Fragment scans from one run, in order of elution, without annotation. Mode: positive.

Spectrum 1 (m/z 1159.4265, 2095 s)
tall: 864.3165; 793.9769; 1141.8945; 1062.6841; 1060.7767; 1024.5796; 1091.8584; 898.7642; 865.3712; 622.4983

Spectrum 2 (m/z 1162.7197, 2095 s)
tall: 1063.8939; 1064.7588; 902.7652; 901.7524; 1062.8420; 794.1057 | medium: 795.1800; 1143.8320; 1065.8562; 900.5894

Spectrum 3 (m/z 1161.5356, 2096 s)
tall: 1062.6819; 1063.7495; 900.6550; 794.1337; 901.8147 | medium: 902.7740; 1064.6545; 1141.9579; 1142.7119; 865.1629

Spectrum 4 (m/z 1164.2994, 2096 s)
tall: 1065.8350; 1064.7417; 903.7854 | medium: 1162.0493; 1143.9132; 1145.7455; 902.6116; 1067.9773; 1064.0371; 1144.7742

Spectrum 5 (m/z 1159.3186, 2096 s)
tall: 864.2186; 1024.8921; 793.9668; 1060.6324; 622.4877; 1062.7316 | medium: 1156.9807; 1061.6926; 1141.7427; 653.4683

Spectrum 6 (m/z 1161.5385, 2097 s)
tall: 1062.6326; 1063.6691; 900.8586; 794.2979; 1064.7408 | medium: 1142.4714; 864.1758; 901.7443; 902.5806; 795.1662

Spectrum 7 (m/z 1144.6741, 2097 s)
tall: 1062.7494; 1063.7854; 900.6001 | medium: 901.5905; 1064.8506; 980.8362; 721.7339 | short: 801.6662; 981.7495; 802.6869

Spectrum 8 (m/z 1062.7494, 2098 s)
tall: 721.5754 | medium: 883.6646; 722.6238; 443.4492; 373.1785

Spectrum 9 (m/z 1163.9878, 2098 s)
tall: 1065.7957; 1064.6843; 903.8549; 902.8335 | medium: 902.1379; 1063.7421; 1144.9166; 1024.6465; 1068.0859; 1145.9230

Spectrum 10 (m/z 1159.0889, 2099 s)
tall: 794.2419; 863.9161; 864.6877; 622.4675; 1060.8008; 1092.7747; 1137.7532; 862.7809; 1141.4171; 623.4618

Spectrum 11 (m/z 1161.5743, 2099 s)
tall: 1062.8213; 1063.8209; 794.0797; 900.6728; 1142.6328; 864.6832; 1062.2133 | medium: 902.6778; 901.7126; 795.2803

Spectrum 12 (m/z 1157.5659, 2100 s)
tall: 864.3437; 1156.0001; 1139.4115; 622.5327; 1132.6577; 1154.8872; 863.4764 | medium: 1091.7856; 1141.7626; 653.6776

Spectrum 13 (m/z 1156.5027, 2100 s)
tall: 1153.9819 | medium: 406.4821; 863.8627; 1067.7661; 1145.1725; 1109.6962; 1137.6654; 771.5665; 1071.7317; 745.9421

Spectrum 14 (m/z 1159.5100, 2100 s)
tall: 794.2009; 864.2018; 865.0556; 863.3497; 898.4172; 622.4280; 1091.8726; 1024.5682; 1062.6462; 1061.6801

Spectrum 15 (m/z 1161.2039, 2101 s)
tall: 1062.8154; 794.2714; 900.6353; 1063.9125; 1061.9985; 864.0618 | medium: 865.1616; 901.5987; 1142.5706; 1064.8616

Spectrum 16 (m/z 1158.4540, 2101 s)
tall: 864.1225; 794.0185; 865.2043 | medium: 1155.9641; 622.4718; 1060.7690; 653.8091; 1141.9598; 514.1906; 1061.9226

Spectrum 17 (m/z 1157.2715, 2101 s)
tall: 863.8254; 1155.0035; 864.5814; 865.4644 | medium: 1154.1875; 671.4157; 1085.5463; 622.0793; 794.8557; 1139.9352

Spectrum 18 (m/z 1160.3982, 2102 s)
tall: 1062.7290; 794.0150; 863.7585; 864.4330; 900.6700; 1062.0020; 1091.6968; 1063.8469; 898.5654; 902.8521

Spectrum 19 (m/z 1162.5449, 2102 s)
tall: 1063.7715; 1064.8750; 901.7979; 902.7132 | medium: 869.3539; 1062.4403; 900.8054; 1068.0856; 1143.7817; 1065.9639

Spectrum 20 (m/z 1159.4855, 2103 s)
tall: 794.3480; 864.3500; 863.6679; 1024.4316; 865.1979; 1060.6499; 1091.8645; 622.3284; 1142.6257; 1063.8798

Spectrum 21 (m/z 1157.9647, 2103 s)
tall: 864.3309; 1091.7922; 1155.8005 | medium: 622.3411; 863.7184; 1141.6821; 1154.8481; 1060.0149; 794.3755; 623.3799

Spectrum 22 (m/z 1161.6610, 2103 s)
tall: 1062.7426; 900.4664; 1063.8772; 901.8795; 794.1303; 1142.1198; 865.0341; 1091.7667; 1064.9093 | medium: 1143.8853

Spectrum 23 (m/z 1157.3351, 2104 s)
tall: 864.1015; 1155.7910; 653.6478; 865.1496; 622.5883 | medium: 1154.9136; 794.4355; 621.9235; 784.3848; 1145.7347

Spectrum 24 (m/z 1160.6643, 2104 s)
tall: 1062.6814; 794.1235; 864.1967; 865.1939; 900.7079; 1063.7920; 1091.7777; 900.0519 | medium: 1061.8809; 795.2382

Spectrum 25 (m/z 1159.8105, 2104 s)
tall: 794.1528; 864.2518; 1091.8567; 865.2789; 1062.7231; 900.6089; 1063.8629; 898.6806; 1061.0798; 622.5100

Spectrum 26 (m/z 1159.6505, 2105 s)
tall: 864.2872; 794.3127; 863.5042; 865.2528; 793.6294; 1062.7384; 622.3817; 1060.8384; 1091.9749; 898.4907

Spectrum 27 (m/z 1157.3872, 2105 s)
tall: 864.0308; 622.3554 | medium: 793.7661; 864.9124; 1154.8884; 653.7989; 881.0909; 794.6090; 1138.7920; 1131.7939

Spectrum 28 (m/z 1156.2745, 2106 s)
tall: 1154.0176; 1126.2498; 864.2623; 1135.6035 | medium: 1143.9070; 406.4815; 1124.6653; 862.6431; 881.6114; 1152.8925

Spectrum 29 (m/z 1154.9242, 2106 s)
tall: 1151.8514; 1153.0146 | medium: 1134.0308; 1130.0948; 1134.9308; 1023.8960; 1136.2061 | short: 1118.0946; 1099.2106; 622.5242

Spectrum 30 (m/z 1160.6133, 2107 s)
tall: 1062.7430; 794.3501; 1063.9832; 863.7522; 865.4096; 864.3895; 900.5637; 901.7254; 1092.7709; 1061.6846

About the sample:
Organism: Halococcoides cellulosivorans
Mass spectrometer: LTQ XL
This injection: material: archaeal biomass lipid extract; setting: hypersaline lake isolate
Project: Lipidome of archaea From Hypersaline Lakes2
Keywords: amylolytic natronoarchaea, sulfur-respiring haloarchaea, hypersaline lakes, lipids, archaea
